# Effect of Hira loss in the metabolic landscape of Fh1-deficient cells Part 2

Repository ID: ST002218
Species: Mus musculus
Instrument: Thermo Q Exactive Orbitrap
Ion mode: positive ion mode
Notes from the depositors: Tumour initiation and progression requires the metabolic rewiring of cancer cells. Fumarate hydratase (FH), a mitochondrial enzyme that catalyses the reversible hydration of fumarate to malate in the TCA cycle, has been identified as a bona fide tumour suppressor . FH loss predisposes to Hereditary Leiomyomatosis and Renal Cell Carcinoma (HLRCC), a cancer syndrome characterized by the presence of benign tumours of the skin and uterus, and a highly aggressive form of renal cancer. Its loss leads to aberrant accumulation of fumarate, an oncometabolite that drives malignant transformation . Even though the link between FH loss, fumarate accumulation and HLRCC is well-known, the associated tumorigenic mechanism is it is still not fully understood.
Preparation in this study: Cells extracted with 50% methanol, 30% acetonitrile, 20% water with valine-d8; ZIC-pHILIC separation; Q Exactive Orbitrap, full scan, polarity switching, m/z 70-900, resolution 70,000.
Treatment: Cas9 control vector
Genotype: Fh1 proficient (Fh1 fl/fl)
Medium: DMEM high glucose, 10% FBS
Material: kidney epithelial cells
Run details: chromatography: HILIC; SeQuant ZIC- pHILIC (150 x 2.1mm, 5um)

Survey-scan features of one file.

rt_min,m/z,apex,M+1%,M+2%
12.74,584.088,7.8e6,17,4
12.74,405.009,5.2e6,9,2
12.74,422.036,3.3e6,9,-
12.76,242.642,4.7e6,25,-
12.76,190.107,1.7e6,-,-
12.82,186.016,2.2e6,-,-
12.88,427.095,3.5e6,15,7
12.90,212.095,1.3e8,7,5
12.90,194.085,5.4e6,8,5
12.93,508.003,3.0e7,11,3
12.93,136.062,4.1e6,6,-
12.97,247.094,1.4e6,11,-
13.09,132.077,1.4e6,-,-
13.28,147.076,3.4e6,6,-
13.28,132.077,2.8e6,-,-
13.28,258.110,1.9e6,-,-
13.37,613.159,4.3e6,22,9
13.43,203.150,5.0e6,9,-
13.51,263.087,3.3e6,10,-
13.70,239.139,2.4e6,13,-
13.72,502.002,5.0e6,10,4
13.75,484.976,3.1e6,11,4
13.87,357.249,1.5e6,18,-
13.93,189.160,5.1e6,9,-
13.98,258.110,1.9e6,-,-
13.98,132.077,1.7e6,-,-
14.08,483.992,2.5e6,10,4
14.21,137.071,7.7e7,8,-
14.21,171.113,5.4e6,-,-
14.27,132.077,4.3e6,-,-
14.27,147.076,3.1e6,-,-
14.27,258.110,2.8e6,-,-
14.40,598.068,1.6e6,18,6
14.48,161.128,2.5e6,8,-
14.50,132.077,2.1e6,-,-
14.53,188.139,1.8e6,9,-
14.78,246.181,5.2e6,12,-
15.08,171.113,5.4e6,-,-
15.25,358.200,1.9e7,13,4
15.27,147.113,5.0e7,0,1
15.27,130.086,2.2e7,7,-
15.27,148.116,3.4e6,12,4
15.29,146.165,6.4e6,8,-
15.29,169.095,1.5e6,-,-
15.31,423.183,1.7e6,-,-
15.65,386.206,8.8e6,15,5
15.67,175.119,1.3e8,7,-
15.67,176.116,1.8e6,6,-
15.88,189.135,1.7e6,9,-
17.12,146.165,6.3e6,-,-
17.29,171.113,4.9e6,-,-
17.59,146.165,7.9e6,-,-
17.62,234.077,4.7e6,7,5
17.70,146.165,8.6e6,-,-
17.87,212.033,1.7e6,-,-
17.89,446.846,1.4e7,5,4
17.89,380.900,1.2e7,-,-
17.89,358.892,3.9e6,-,-
17.89,694.847,3.9e6,-,-
17.89,614.811,3.9e6,-,-
17.89,698.793,3.2e6,-,-
17.89,128.948,2.9e6,-,-
17.89,592.802,2.5e6,-,-
17.89,778.830,2.3e6,14,-
17.89,358.918,2.2e6,5,-
17.89,128.960,1.5e6,-,-
17.91,234.918,1.2e8,2,1
17.91,274.910,8.6e7,2,2
17.91,340.882,3.9e7,4,2
17.91,318.900,3.8e7,4,2
17.91,402.882,2.2e7,6,3
17.91,380.874,2.0e7,4,3
17.91,296.918,2.0e7,4,2
17.91,424.864,1.5e7,5,3
17.91,486.865,1.2e7,6,3
17.91,464.883,1.1e7,7,4
17.91,252.928,1.1e7,3,2
17.91,548.865,9.5e6,8,4
17.91,632.847,8.2e6,8,5
17.91,486.838,7.1e6,7,4
17.91,716.829,7.1e6,11,5
17.91,508.847,7.0e6,8,-
17.91,654.829,6.6e6,8,3
17.91,800.812,5.0e6,13,-
17.91,212.936,4.7e6,2,-
17.91,530.829,4.7e6,7,3
17.91,314.902,4.2e6,-,-
17.91,884.794,3.8e6,12,3
17.91,738.811,3.7e6,14,7
17.91,636.793,3.3e6,8,4
17.91,822.794,3.3e6,12,-
17.91,658.774,2.3e6,-,-
17.91,420.867,2.0e6,-,-
17.91,720.775,1.9e6,-,-
17.91,760.793,1.8e6,-,-
17.91,782.775,1.7e6,13,-
17.91,769.811,1.5e6,14,-
17.91,727.820,1.5e6,16,-
17.93,128.953,4.3e8,1,1
17.93,168.946,6.5e7,1,-
17.93,570.847,9.6e6,9,4
17.93,208.938,9.2e6,3,-
17.93,526.883,9.0e6,9,4
17.93,552.810,6.8e6,8,-
17.93,592.829,5.9e6,8,4
17.93,676.811,4.9e6,11,4
17.93,610.865,4.0e6,10,3
17.93,853.794,1.6e6,-,-
17.95,354.895,1.6e6,-,-
17.97,274.935,1.7e6,-,-
18.06,128.949,1.6e6,-,-
18.08,396.848,1.9e6,-,-
18.10,250.892,1.5e7,3,7
18.10,290.884,8.0e6,2,6
18.10,334.874,4.1e6,4,7
18.10,356.856,2.9e6,-,-
18.10,312.892,1.9e6,-,-
18.10,418.856,1.8e6,-,-
18.10,268.902,1.5e6,-,-
18.12,144.927,6.6e7,1,8
18.12,184.920,1.0e7,2,7
18.12,372.830,1.5e6,-,-
18.14,266.865,8.8e6,3,15
18.14,306.858,3.8e6,-,-
18.14,350.848,2.2e6,-,-
18.16,200.894,7.1e6,1,13
18.16,322.832,2.1e6,-,-
18.18,160.901,4.5e7,1,15
18.18,282.839,6.3e6,2,22
18.18,78.956,4.3e6,-,-
18.18,96.928,1.5e6,-,-
18.20,94.930,9.2e6,-,-
18.20,216.868,4.8e6,-,-
18.20,298.813,3.6e6,3,29
18.22,176.875,2.2e7,1,22
18.25,250.051,5.9e6,7,1
18.44,128.953,1.1e7,-,-
18.44,146.165,9.7e6,7,-
18.44,250.892,1.7e6,-,-
18.44,168.946,1.5e6,-,-
18.54,171.113,3.9e6,-,-
18.61,146.165,7.9e6,-,-
18.78,171.113,4.6e6,-,-
18.80,146.165,8.1e6,-,-
18.95,171.113,4.6e6,-,-
18.97,146.165,8.2e6,0,-
19.04,128.953,3.0e6,-,-
19.08,171.113,4.4e6,-,-
19.59,171.113,4.9e6,-,-
20.00,171.113,5.0e6,-,-
20.00,304.248,3.8e6,-,-
20.21,79.021,1.5e6,-,-
20.25,271.143,1.7e6,9,5
20.53,79.021,1.5e6,-,-
20.70,79.021,1.5e6,-,-
20.74,287.221,1.6e6,-,-
20.77,146.165,2.7e6,-,-
20.89,171.113,4.8e6,-,-
21.00,146.165,4.4e6,-,-
21.15,403.232,1.0e7,21,4
21.17,276.196,3.3e6,19,-
21.17,425.214,1.6e6,20,-
21.23,288.253,2.3e6,16,-
21.36,171.113,5.0e6,-,-
21.64,146.165,3.2e6,-,-
21.72,171.113,4.8e6,-,-
21.96,146.165,3.1e6,-,-
22.36,146.165,3.0e6,-,-
22.51,146.165,2.8e6,-,-
22.79,146.165,2.7e6,-,-
22.96,146.165,2.6e6,-,-
23.62,146.165,2.2e6,-,-
23.79,171.113,4.8e6,-,-
23.88,146.165,2.1e6,-,-
23.94,171.113,4.7e6,-,-
24.15,146.165,2.0e6,-,-
24.39,171.113,5.0e6,-,-
24.43,146.165,1.8e6,-,-
24.58,146.165,1.7e6,-,-
24.66,171.113,5.0e6,-,-
24.68,146.165,1.8e6,-,-
